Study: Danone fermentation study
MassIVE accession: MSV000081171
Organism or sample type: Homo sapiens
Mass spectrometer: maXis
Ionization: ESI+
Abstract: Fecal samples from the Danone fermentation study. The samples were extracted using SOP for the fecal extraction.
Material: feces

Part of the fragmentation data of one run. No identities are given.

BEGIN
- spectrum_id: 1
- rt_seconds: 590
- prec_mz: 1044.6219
#peak_mz,Abund
959.6448,78
960.1473,70
960.5718,54
960.6691,938
961.1697,999
961.6703,681
962.1680,290
963.1816,45
1040.6860,47
END

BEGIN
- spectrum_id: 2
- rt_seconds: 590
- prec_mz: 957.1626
#peak_mz,Abund
87.0433,614
175.1339,439
389.2526,520
447.2962,410
505.3314,481
563.3770,478
621.4177,979
679.4553,805
737.5047,999
738.5076,387
795.5444,731
853.5932,597
911.6315,450
957.1680,865
END

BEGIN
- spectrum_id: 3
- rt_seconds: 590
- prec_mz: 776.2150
#peak_mz,Abund
99.0772,282
115.0748,337
117.0895,999
157.1207,284
175.1306,417
186.1217,296
267.1779,337
409.2710,346
467.3091,550
467.8091,303
496.3327,383
525.3516,456
621.4141,288
679.4641,298
END

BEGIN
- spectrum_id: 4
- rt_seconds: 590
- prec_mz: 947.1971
#peak_mz,Abund
87.0431,614
99.0801,435
115.0742,426
117.0898,999
157.1220,435
175.1326,752
233.1753,678
273.1864,542
302.2119,731
563.3754,491
621.4207,561
679.4605,704
737.5047,491
853.5968,512
END

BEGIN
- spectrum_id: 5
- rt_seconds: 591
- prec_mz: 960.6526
#peak_mz,Abund
87.0431,98
175.1323,72
505.3375,76
563.3778,115
621.4189,107
679.4629,107
737.5031,122
795.5476,126
853.5863,98
911.6287,71
957.1702,200
957.6678,304
958.1901,894
958.6918,999
END

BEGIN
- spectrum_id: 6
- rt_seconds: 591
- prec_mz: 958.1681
#peak_mz,Abund
87.0422,685
99.0794,553
117.0906,526
175.1329,617
389.2518,621
447.2937,460
505.3370,777
563.3770,804
621.4191,998
679.4630,650
737.5062,999
795.5463,868
853.5904,699
937.1442,591
END

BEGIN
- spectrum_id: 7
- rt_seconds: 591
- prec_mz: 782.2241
#peak_mz,Abund
117.0894,440
305.8738,273
363.9170,257
389.2555,204
438.2889,309
467.3092,233
505.3409,253
525.8574,196
563.3812,213
737.5000,299
776.2169,199
779.5103,230
780.5726,207
782.2251,999
END

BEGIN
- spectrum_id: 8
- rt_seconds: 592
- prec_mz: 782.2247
#peak_mz,Abund
99.0798,154
117.0903,241
157.1228,178
175.1323,280
233.1756,173
389.2553,146
438.2882,172
447.2999,189
525.3471,217
525.8484,193
679.4651,168
737.5037,161
780.5734,223
782.2242,999
END

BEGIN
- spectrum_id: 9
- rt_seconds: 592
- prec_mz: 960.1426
#peak_mz,Abund
87.0428,144
389.2525,78
505.3359,83
563.3775,114
621.4241,110
679.4614,112
737.5049,101
795.5491,90
853.5795,78
937.1355,81
957.1575,233
957.6631,246
958.1841,583
960.1461,999
END

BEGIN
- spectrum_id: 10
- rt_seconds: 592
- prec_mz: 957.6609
#peak_mz,Abund
87.0428,592
99.0787,322
447.2856,324
505.3351,329
563.3753,276
621.4211,372
679.4613,455
737.5004,544
795.5411,371
853.5870,273
936.6429,302
937.1368,294
937.6434,305
957.6682,999
END

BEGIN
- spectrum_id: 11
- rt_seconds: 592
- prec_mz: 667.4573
#peak_mz,Abund
81.0291,46
157.1225,48
215.1489,43
247.1608,58
365.1363,121
380.2635,43
496.3337,43
505.3366,54
648.4516,58
664.4586,47
665.1387,47
665.4653,51
665.9533,176
667.4566,999
END

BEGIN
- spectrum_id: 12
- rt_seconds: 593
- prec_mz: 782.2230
#peak_mz,Abund
99.0779,157
101.0940,131
117.0904,290
175.1303,135
380.2456,136
438.2870,161
447.2933,128
467.3068,237
525.3470,169
679.4642,165
737.4988,215
780.2308,141
780.5729,212
782.2241,999
END

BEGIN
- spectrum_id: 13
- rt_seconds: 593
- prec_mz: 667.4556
#peak_mz,Abund
81.0297,79
99.0800,50
157.1209,43
244.1645,50
311.2865,39
325.1914,53
365.1325,100
409.2626,63
447.2966,42
503.3153,55
664.4691,57
665.4687,60
665.7943,39
667.4556,999
END

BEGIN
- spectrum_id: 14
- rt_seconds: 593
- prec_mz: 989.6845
#peak_mz,Abund
117.0900,41
233.1748,32
337.1028,35
737.5100,38
911.6341,56
959.6519,41
960.6617,42
961.1763,63
985.7549,47
986.1839,52
986.7031,115
987.1912,158
987.7209,170
989.6853,999
END

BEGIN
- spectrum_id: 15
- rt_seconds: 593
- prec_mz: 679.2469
#peak_mz,Abund
142.9374,90
337.1041,478
338.1068,112
365.1353,999
366.1359,199
511.2937,53
664.4528,40
677.4016,192
END

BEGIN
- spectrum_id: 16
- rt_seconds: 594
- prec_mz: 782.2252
#peak_mz,Abund
87.0426,124
99.0792,144
117.0919,150
175.1351,155
447.2932,172
467.3120,127
505.3386,127
525.3550,189
737.4979,145
776.5460,124
779.5201,142
780.2249,166
780.5701,149
782.2250,999
END

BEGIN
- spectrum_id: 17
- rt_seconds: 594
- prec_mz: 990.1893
#peak_mz,Abund
117.0902,30
389.2505,28
563.3771,26
619.3978,37
621.4152,42
959.6406,29
986.2079,63
986.7087,56
987.2083,137
987.7040,121
988.2231,109
988.5478,37
988.6791,321
990.1884,999
END

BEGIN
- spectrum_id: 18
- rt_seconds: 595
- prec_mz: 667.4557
#peak_mz,Abund
117.0899,44
175.1366,40
186.1247,45
233.1756,29
248.1644,34
267.1772,38
305.8725,44
365.1393,46
389.2504,31
438.2890,39
447.2899,38
621.4170,32
665.8019,56
667.4557,999
END

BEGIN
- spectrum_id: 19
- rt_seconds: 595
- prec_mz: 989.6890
#peak_mz,Abund
117.0879,43
389.2551,21
505.3351,34
621.4195,47
622.4181,20
679.4636,46
737.4996,50
795.5488,25
960.6688,22
986.1974,34
986.7136,53
987.2109,184
987.7193,140
989.6913,999
END

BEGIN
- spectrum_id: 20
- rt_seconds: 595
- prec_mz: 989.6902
#peak_mz,Abund
99.0787,23
117.0907,23
505.3241,16
563.3688,16
621.4215,18
679.4709,30
737.4991,29
795.5353,17
960.6614,16
986.2047,58
986.7029,63
987.2150,197
987.7147,166
989.6890,999
END

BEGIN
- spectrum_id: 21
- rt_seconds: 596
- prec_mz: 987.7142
#peak_mz,Abund
87.0418,140
117.0925,138
447.2954,169
563.3763,179
621.4203,222
679.4553,243
737.5020,132
795.5461,217
853.5970,222
911.6283,110
984.7344,252
985.2458,112
986.1979,283
987.7170,999
END

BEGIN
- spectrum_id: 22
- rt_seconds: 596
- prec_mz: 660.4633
#peak_mz,Abund
101.0946,321
115.0751,350
117.0917,699
175.1317,282
215.1439,300
267.1787,298
380.2523,300
447.2918,423
525.3500,298
657.4409,935
657.5438,317
657.7748,999
658.1245,475
658.4457,339
END

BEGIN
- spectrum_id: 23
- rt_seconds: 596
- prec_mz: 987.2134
#peak_mz,Abund
117.0897,143
157.1057,104
175.1307,133
447.2931,117
505.3327,165
563.3729,155
621.4136,102
679.4592,148
737.5069,191
795.5391,150
853.5966,128
984.7318,178
985.2304,113
987.2116,999
END

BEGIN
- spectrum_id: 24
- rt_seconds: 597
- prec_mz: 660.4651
#peak_mz,Abund
81.0300,325
117.0904,716
233.1753,384
247.8322,382
331.2108,323
389.2576,399
438.2883,418
496.3322,354
505.3379,334
621.4237,351
657.4478,999
657.7729,837
658.1068,862
658.4438,396
END

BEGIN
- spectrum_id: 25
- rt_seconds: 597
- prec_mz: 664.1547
#peak_mz,Abund
99.0798,457
117.0900,999
175.1326,509
186.1273,351
267.1761,345
286.8583,454
331.2280,348
380.2469,402
409.2702,379
438.7984,379
447.2912,481
467.3077,425
505.3347,648
621.4161,466
END

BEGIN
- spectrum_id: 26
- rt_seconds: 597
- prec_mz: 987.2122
#peak_mz,Abund
99.0786,119
117.0902,103
175.1339,109
447.2959,96
505.3328,147
563.3776,115
621.4188,180
679.4641,189
680.4699,109
737.5057,136
795.5482,130
853.5925,104
985.2444,134
987.2094,999
END

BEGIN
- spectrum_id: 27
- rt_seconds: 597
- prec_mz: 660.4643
#peak_mz,Abund
81.0305,429
87.0423,444
117.0896,557
186.1228,411
313.1983,334
351.2192,332
389.2527,499
447.2887,613
505.3346,411
563.3730,386
621.4210,466
657.4381,611
657.7738,999
658.1110,477
END

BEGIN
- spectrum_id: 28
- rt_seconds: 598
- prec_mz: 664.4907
#peak_mz,Abund
81.0307,540
87.0424,435
117.0910,999
175.1332,490
186.1247,652
247.8325,594
267.1765,673
305.8701,510
389.2516,495
409.2679,394
447.2925,514
505.3336,485
525.3569,415
621.4166,564
END

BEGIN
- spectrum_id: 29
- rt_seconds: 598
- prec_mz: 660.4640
#peak_mz,Abund
81.0313,454
99.0803,526
117.0894,882
175.1332,627
233.1758,488
247.8324,770
267.1747,524
409.2679,565
447.2932,856
467.3051,479
657.4347,819
657.7717,999
658.1127,522
658.4435,459
END

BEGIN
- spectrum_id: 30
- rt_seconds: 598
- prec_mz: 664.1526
#peak_mz,Abund
81.0300,629
99.0791,690
117.0912,981
175.1323,810
233.1761,559
325.2163,625
380.2462,631
389.2510,747
438.2885,756
447.2930,999
467.3100,724
505.3363,813
563.3770,794
621.4161,607
END

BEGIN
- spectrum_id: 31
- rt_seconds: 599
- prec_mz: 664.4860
#peak_mz,Abund
81.0300,513
99.0792,662
117.0902,999
175.1314,545
186.1233,638
215.1460,563
233.1750,582
247.8307,676
267.1783,515
273.1853,484
325.2195,877
409.2703,650
447.2938,591
505.3363,651
END

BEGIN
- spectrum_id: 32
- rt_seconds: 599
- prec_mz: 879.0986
#peak_mz,Abund
99.0800,102
175.1335,109
365.1362,83
525.3509,104
554.3746,100
855.5876,156
856.0892,79
856.5862,141
875.6332,114
876.1274,457
876.6318,338
876.9437,83
877.1221,143
879.0979,999
END

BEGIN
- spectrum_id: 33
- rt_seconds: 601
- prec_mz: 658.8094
#peak_mz,Abund
99.0793,450
117.0904,999
186.1246,533
233.1768,544
247.8309,433
248.1626,450
267.1772,664
380.2496,702
409.2663,681
438.2892,697
447.2912,528
467.3126,577
505.3348,609
621.4188,571
END

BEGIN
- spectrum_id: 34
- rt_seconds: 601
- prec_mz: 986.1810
#peak_mz,Abund
87.0447,389
117.0899,591
389.2528,376
447.2944,471
505.3387,590
563.3802,537
621.4213,784
679.4590,644
737.4990,999
738.5118,657
795.5521,819
853.5861,813
911.6295,540
986.1915,876
END

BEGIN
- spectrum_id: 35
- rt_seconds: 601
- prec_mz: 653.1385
#peak_mz,Abund
87.0424,52
108.0852,62
117.0903,94
137.1069,103
175.1334,63
195.8029,41
215.1502,87
337.1057,999
338.1094,216
447.3008,68
END

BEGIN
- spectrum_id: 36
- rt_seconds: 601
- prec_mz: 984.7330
#peak_mz,Abund
87.0429,738
99.0803,474
117.0900,544
175.1317,591
505.3369,594
563.3795,597
621.4173,965
679.4615,999
737.5073,872
738.5052,475
795.5475,899
853.5844,758
854.5905,508
911.6255,504
END

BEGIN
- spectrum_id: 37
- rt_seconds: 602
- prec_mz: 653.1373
#peak_mz,Abund
81.0304,62
117.0898,148
157.1166,44
166.1266,47
195.1510,44
233.1724,46
244.1728,46
273.1941,42
337.1055,999
338.1110,207
563.3774,53
END

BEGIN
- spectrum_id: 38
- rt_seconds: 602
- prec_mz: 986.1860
#peak_mz,Abund
87.0426,591
117.0900,536
389.2507,415
447.2962,367
505.3356,508
563.3759,614
621.4168,555
679.4607,999
737.5065,626
795.5436,579
853.5875,410
854.5858,419
911.6307,424
986.1924,558
END

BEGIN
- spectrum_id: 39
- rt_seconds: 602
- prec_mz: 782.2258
#peak_mz,Abund
99.0829,184
117.0898,162
325.2180,199
447.2920,279
467.3124,176
496.3276,255
505.3398,167
525.3485,195
554.8777,193
679.4622,167
737.5024,235
779.5256,156
780.5804,191
782.2250,999
END

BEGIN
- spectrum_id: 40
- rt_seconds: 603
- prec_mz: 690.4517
#peak_mz,Abund
175.1324,61
403.2566,77
667.4539,837
667.7906,999
668.1270,849
668.4653,106
668.8013,68
686.4498,90
686.8029,128
687.1348,225
687.4753,204
687.7936,94
688.1339,75
688.5211,103
END

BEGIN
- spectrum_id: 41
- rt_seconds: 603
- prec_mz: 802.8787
#peak_mz,Abund
87.0472,93
233.1744,94
667.4448,100
783.5359,185
783.8947,146
784.2065,247
784.5473,146
799.2354,158
799.5796,101
799.6392,281
800.5596,345
800.8918,472
801.2191,354
802.8790,999
END

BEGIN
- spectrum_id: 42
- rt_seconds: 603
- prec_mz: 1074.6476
#peak_mz,Abund
988.6586,169
989.1734,115
989.4678,85
989.5339,46
989.5943,47
989.6856,885
990.0569,49
990.1891,999
990.6926,823
991.1884,317
991.6938,71
END

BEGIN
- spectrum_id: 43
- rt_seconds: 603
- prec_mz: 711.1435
#peak_mz,Abund
226.9506,81
280.0943,78
291.1849,109
365.1347,999
366.1376,694
401.2332,65
496.8439,93
505.3314,81
667.4537,127
667.7739,67
668.1425,81
707.4764,74
708.4992,68
709.4894,132
END

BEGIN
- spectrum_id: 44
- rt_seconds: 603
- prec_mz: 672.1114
#peak_mz,Abund
667.7932,41
668.1220,191
668.4610,999
668.7954,449
669.1298,164
669.4570,80
END

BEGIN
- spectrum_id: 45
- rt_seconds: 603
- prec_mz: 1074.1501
#peak_mz,Abund
988.6642,180
989.1664,133
989.6860,753
990.1899,999
990.6928,393
991.1962,232
991.6963,93
992.1875,46
1074.1385,46
END

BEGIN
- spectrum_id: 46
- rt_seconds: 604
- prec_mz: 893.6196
#peak_mz,Abund
99.0798,97
101.0687,96
175.1316,73
177.1152,70
305.8669,81
337.1241,76
400.2843,75
613.4033,67
783.5493,70
790.8423,68
889.6449,130
891.1388,205
891.6486,167
893.6141,999
END

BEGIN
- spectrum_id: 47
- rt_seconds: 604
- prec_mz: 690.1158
#peak_mz,Abund
337.1131,93
403.2405,119
667.4589,999
667.7958,843
668.1214,676
668.4598,234
668.8015,118
686.4620,550
686.8102,331
687.1382,294
687.3265,85
687.4702,341
687.8019,132
688.4377,86
END

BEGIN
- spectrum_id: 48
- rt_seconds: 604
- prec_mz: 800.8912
#peak_mz,Abund
81.0305,327
87.0447,901
117.0932,487
345.2268,358
365.1392,333
447.2603,308
735.5016,308
783.5516,469
783.8786,419
784.2113,382
798.5433,426
799.1904,352
799.2409,438
800.8961,999
END

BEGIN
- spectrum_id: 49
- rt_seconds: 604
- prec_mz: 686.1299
#peak_mz,Abund
108.0881,225
117.0916,191
409.7726,195
445.2758,154
640.8745,154
667.4557,939
667.7895,627
668.1265,560
668.4562,486
677.4130,171
683.4610,144
683.5349,225
684.4977,154
686.1339,999
END

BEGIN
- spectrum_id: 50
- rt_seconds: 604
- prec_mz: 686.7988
#peak_mz,Abund
185.1190,87
255.1526,79
325.2219,80
337.1015,85
467.7892,85
667.4573,469
667.6550,122
667.7952,374
668.1279,314
668.1790,94
683.4207,82
683.4641,80
685.1545,175
686.8019,999
END

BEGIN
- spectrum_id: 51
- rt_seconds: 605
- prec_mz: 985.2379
#peak_mz,Abund
99.0801,482
117.0898,394
447.2965,557
505.3386,517
563.3818,802
621.4207,829
679.4620,691
680.4764,398
737.5029,755
795.5427,999
796.5544,560
853.5887,520
911.6293,442
965.6625,459
END

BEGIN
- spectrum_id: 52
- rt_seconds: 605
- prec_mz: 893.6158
#peak_mz,Abund
87.0434,74
99.0796,64
117.0950,88
231.0581,61
445.8090,59
446.3133,64
584.4163,66
691.8504,64
783.5397,92
890.2634,59
891.1392,159
891.6471,209
892.1089,84
893.6269,999
END

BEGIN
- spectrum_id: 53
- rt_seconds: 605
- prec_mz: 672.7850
#peak_mz,Abund
87.0455,293
175.1328,164
365.1418,209
646.9109,127
668.4594,168
668.7917,268
669.1315,999
669.4294,463
669.7995,141
669.9301,624
670.4587,742
670.8124,159
670.9653,418
672.7874,813
END

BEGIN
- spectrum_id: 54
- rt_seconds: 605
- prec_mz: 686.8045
#peak_mz,Abund
87.0438,128
99.0794,196
115.0737,87
117.0902,86
175.1325,101
505.3364,75
667.4568,465
667.7946,424
668.1282,150
668.4524,80
683.5601,90
684.4904,149
684.8189,92
686.8050,999
END

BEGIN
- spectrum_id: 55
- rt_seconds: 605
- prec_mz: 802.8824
#peak_mz,Abund
87.0431,232
229.1405,151
305.1703,134
670.4486,151
783.5427,371
783.8832,446
784.2115,292
799.5483,244
799.6293,151
800.5556,322
800.7177,134
800.8885,475
801.2299,758
802.8792,999
END

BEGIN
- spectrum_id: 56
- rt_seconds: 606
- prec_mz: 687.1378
#peak_mz,Abund
175.1308,90
215.1483,72
244.1637,65
447.2910,99
495.3275,82
563.3766,86
667.4605,245
667.7886,310
668.1251,105
684.4366,88
684.4749,119
684.8142,137
685.4337,999
687.1425,900
END

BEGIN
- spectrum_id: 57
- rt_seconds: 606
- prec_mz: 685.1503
#peak_mz,Abund
81.0292,363
99.0804,353
115.0728,353
117.0902,540
175.1328,328
186.1223,404
215.1433,530
267.1801,363
447.2957,389
621.4177,429
667.4609,999
667.7872,843
683.4515,696
685.1528,787
END

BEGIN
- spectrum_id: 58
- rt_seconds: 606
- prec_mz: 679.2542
#peak_mz,Abund
115.0749,46
337.1054,501
338.1089,88
365.1371,999
366.1414,239
676.7867,102
677.1265,125
677.4073,210
END

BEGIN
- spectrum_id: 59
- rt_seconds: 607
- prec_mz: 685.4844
#peak_mz,Abund
81.0317,536
87.0424,437
117.0934,582
233.1714,642
244.1682,450
267.1802,721
306.2058,523
325.2185,754
447.2948,582
667.4648,655
667.7899,999
668.1219,516
683.1210,648
683.4445,463
END

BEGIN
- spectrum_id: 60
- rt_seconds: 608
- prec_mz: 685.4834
#peak_mz,Abund
87.0434,999
117.0902,827
175.1289,500
215.1459,644
244.1680,511
273.1861,650
285.8522,439
375.2543,522
447.2932,444
503.3183,472
621.4193,777
667.4528,894
679.1472,488
679.4659,738
END

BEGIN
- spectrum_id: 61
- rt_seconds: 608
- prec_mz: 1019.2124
#peak_mz,Abund
87.0424,42
117.0924,61
311.1944,44
679.4817,41
821.5319,43
853.5748,45
989.6733,52
1015.7045,96
1016.2318,283
1016.6532,50
1016.7375,209
1017.2393,87
1017.7043,631
1019.2050,999
END

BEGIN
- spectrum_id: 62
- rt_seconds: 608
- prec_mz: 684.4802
#peak_mz,Abund
81.0308,759
99.0775,602
305.8773,680
338.1044,584
339.1129,554
366.1375,800
367.1456,638
438.2847,518
447.2953,999
505.3373,704
561.3578,523
563.3753,530
679.8145,536
684.4760,860
END

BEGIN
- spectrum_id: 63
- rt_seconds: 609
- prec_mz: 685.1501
#peak_mz,Abund
81.0296,739
115.0749,585
117.0884,751
175.1305,695
186.1237,455
215.1456,816
233.1709,536
244.1640,459
267.1800,682
286.8600,703
505.3411,532
679.4752,597
679.8029,508
685.1491,999
END

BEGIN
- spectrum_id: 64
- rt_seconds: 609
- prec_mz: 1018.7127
#peak_mz,Abund
117.0902,54
175.1342,24
186.1231,27
619.4088,26
853.5891,31
899.6253,28
911.6213,31
989.7045,59
990.1836,85
1015.2247,42
1015.7173,65
1016.2272,132
1016.7311,126
1018.7051,999
END

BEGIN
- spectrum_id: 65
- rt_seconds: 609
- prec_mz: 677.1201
#peak_mz,Abund
99.0788,49
117.0903,47
247.1543,51
337.1052,311
338.1119,62
365.1366,999
366.1357,146
631.3990,51
675.4623,87
677.1215,215
END

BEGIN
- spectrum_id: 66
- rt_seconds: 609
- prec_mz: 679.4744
#peak_mz,Abund
117.0898,49
337.1057,574
338.1092,99
365.1365,999
366.1367,226
367.1485,43
676.7873,182
677.1223,261
677.4133,184
677.4551,185
677.7923,47
END

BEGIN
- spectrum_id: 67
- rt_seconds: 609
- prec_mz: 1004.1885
#peak_mz,Abund
87.0428,99
117.0915,113
233.1822,88
331.2352,124
337.1034,219
338.1000,84
685.4375,107
686.4400,83
911.6168,109
1001.2101,194
1001.6726,94
1001.7318,174
1002.2108,186
1004.1899,999
END

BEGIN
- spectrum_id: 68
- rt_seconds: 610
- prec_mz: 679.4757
#peak_mz,Abund
87.0446,52
117.0918,72
247.8302,64
305.8693,44
337.1054,586
338.1066,69
365.1377,999
366.1403,176
438.2890,45
663.4607,46
676.7904,211
677.1236,268
677.4556,330
677.7863,58
END

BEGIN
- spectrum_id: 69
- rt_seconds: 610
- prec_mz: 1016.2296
#peak_mz,Abund
87.0440,185
117.0902,326
186.1214,148
233.1776,164
563.3799,129
621.4207,112
679.4587,129
737.5071,135
853.5880,138
854.5896,104
1013.2186,119
1013.7481,112
1014.7280,150
1016.2346,999
END

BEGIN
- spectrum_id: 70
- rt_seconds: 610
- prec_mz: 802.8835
#peak_mz,Abund
81.0298,79
87.0434,228
229.1392,79
783.8743,107
784.2119,61
798.8998,77
799.5956,111
799.9076,71
800.4175,60
800.5538,295
800.8873,390
801.0125,63
801.2269,379
802.8839,999
END

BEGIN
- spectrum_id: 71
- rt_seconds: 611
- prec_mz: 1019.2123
#peak_mz,Abund
87.0432,32
117.0914,21
175.1354,21
447.3026,22
679.4645,27
737.4974,21
994.6900,21
1015.2142,84
1015.7155,109
1016.2277,167
1016.7295,189
1017.2335,134
1017.6976,464
1019.2093,999
END

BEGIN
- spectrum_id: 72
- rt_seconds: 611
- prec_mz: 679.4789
#peak_mz,Abund
87.0434,41
233.1752,47
248.1629,43
337.1048,395
338.1086,128
365.1361,999
366.1418,219
447.2957,50
621.4238,61
676.7918,293
677.1197,247
677.4133,210
677.4590,220
677.7916,56
END

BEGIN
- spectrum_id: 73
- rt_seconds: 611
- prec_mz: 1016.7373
#peak_mz,Abund
99.0778,197
117.0894,195
175.1344,232
233.1771,183
389.2456,176
563.3651,218
679.4652,235
737.5081,195
795.5433,274
911.6348,282
994.6791,253
1013.2282,253
1015.2094,465
1016.7232,999
END

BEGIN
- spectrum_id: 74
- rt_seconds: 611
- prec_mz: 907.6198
#peak_mz,Abund
99.0770,73
474.5496,72
817.5660,70
874.1161,89
885.1186,87
885.6367,128
903.1138,214
903.6303,208
904.1169,75
904.6039,90
905.1437,107
905.5208,86
905.6445,330
907.6158,999
END

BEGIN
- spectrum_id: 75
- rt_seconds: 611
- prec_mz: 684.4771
#peak_mz,Abund
81.0299,683
87.0435,722
99.0799,770
117.0906,999
215.1457,963
247.8306,644
389.2489,741
447.2936,847
467.3089,764
496.3346,674
505.3329,674
563.3767,912
621.4185,867
679.4670,777
END

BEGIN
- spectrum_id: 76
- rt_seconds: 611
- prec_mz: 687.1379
#peak_mz,Abund
99.0790,31
117.0908,40
186.1227,36
215.1460,30
247.8289,33
325.2184,30
505.3369,28
621.4143,30
679.4617,36
684.4789,33
684.8135,31
685.1518,69
685.4360,131
687.1378,999
END

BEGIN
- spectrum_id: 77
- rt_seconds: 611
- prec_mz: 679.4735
#peak_mz,Abund
117.0896,99
337.1029,466
338.1099,123
365.1359,999
366.1400,243
389.2552,57
447.2917,67
496.3312,59
676.7867,168
677.1196,250
677.4091,187
677.4536,243
677.7961,78
679.4636,58
END

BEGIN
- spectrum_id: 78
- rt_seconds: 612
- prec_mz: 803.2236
#peak_mz,Abund
87.0439,190
117.0923,104
305.8644,52
447.2924,53
467.3170,72
783.8775,72
784.2038,119
799.5580,53
799.8929,66
800.5508,185
800.8813,169
801.2245,269
801.5595,246
803.2198,999
END

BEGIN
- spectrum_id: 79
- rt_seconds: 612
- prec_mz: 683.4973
#peak_mz,Abund
117.0891,929
175.1313,591
186.1245,675
305.8743,537
337.1022,517
338.1104,645
365.1337,705
366.1407,999
409.2656,500
438.2916,526
447.2957,573
467.3097,571
679.4608,869
680.4600,544
END

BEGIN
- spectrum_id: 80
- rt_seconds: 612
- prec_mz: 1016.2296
#peak_mz,Abund
87.0432,343
99.0780,176
117.0848,170
505.3321,122
563.3721,233
737.5049,219
795.5397,129
853.5887,270
969.6600,110
994.6693,143
995.1826,195
996.1938,142
1013.7526,183
1016.2291,999
END

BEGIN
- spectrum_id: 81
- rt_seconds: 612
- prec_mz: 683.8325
#peak_mz,Abund
87.0439,853
99.0796,639
117.0892,651
247.8311,778
267.1786,607
365.1328,765
366.1383,743
389.2493,752
438.2872,609
447.2890,551
467.3101,602
505.3332,595
563.3741,609
679.4607,999
END

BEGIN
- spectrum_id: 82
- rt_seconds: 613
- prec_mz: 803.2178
#peak_mz,Abund
313.2006,63
325.2231,53
345.2440,60
783.5348,96
784.2016,69
795.5538,84
799.5675,74
800.5478,250
800.6381,56
800.8863,169
801.2327,185
801.3900,53
801.5655,181
803.2219,999
END

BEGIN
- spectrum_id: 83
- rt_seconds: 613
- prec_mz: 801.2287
#peak_mz,Abund
87.0432,802
117.0900,470
175.1295,251
337.1052,251
438.2896,355
554.3684,242
679.4571,251
686.8095,255
787.5519,242
797.6009,248
798.8757,251
799.2416,332
799.5964,438
801.2225,999
END

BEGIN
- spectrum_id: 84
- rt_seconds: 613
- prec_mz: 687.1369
#peak_mz,Abund
99.0792,27
117.0899,26
175.1345,24
247.8305,38
267.1774,31
305.8737,25
325.2199,27
447.2920,33
621.4194,26
679.4680,32
684.8108,36
685.1514,53
685.4366,151
687.1379,999
END

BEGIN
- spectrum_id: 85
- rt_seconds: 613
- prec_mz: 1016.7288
#peak_mz,Abund
87.0422,303
117.0896,156
389.2519,144
563.3846,123
621.4260,113
679.4576,145
680.4656,154
737.5005,179
795.5480,190
853.5797,143
911.6299,165
995.1870,155
1015.2149,388
1016.7277,999
END

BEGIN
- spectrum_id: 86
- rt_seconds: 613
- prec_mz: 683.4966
#peak_mz,Abund
117.0892,746
186.1246,687
247.8277,867
267.1790,719
366.1380,750
389.2523,872
409.2655,763
438.2916,874
447.2941,904
496.3298,751
505.3347,768
563.3794,719
621.4184,673
679.4605,999
END

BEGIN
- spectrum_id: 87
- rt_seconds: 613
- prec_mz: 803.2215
#peak_mz,Abund
87.0441,113
117.0892,102
325.2222,112
525.3411,66
619.4050,67
737.4973,73
783.8738,97
784.5596,63
795.5394,82
800.5545,350
800.8918,290
801.2297,351
801.5580,324
803.2189,999
END

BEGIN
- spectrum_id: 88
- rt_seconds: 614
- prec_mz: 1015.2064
#peak_mz,Abund
87.0424,284
99.0819,226
117.0906,430
175.1295,211
447.2959,263
621.4136,395
679.4628,450
737.5029,458
795.5577,277
853.5811,284
854.5967,234
912.6191,198
994.6717,234
1015.2058,999
END

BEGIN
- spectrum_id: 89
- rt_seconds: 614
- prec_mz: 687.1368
#peak_mz,Abund
87.0437,27
117.0910,29
267.1783,32
679.4622,31
685.1484,55
685.4366,668
687.1380,999
END

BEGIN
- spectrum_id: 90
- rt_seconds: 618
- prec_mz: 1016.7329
#peak_mz,Abund
87.0420,207
563.3784,179
621.4197,200
679.4565,332
680.4686,181
737.5016,174
795.5466,321
796.5496,141
853.5886,291
911.6287,165
969.6718,156
1013.7481,130
1015.2057,225
1016.7323,999
END

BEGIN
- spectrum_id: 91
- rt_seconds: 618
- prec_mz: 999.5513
#peak_mz,Abund
337.1058,999
338.1068,156
685.4399,151
686.4376,80
END
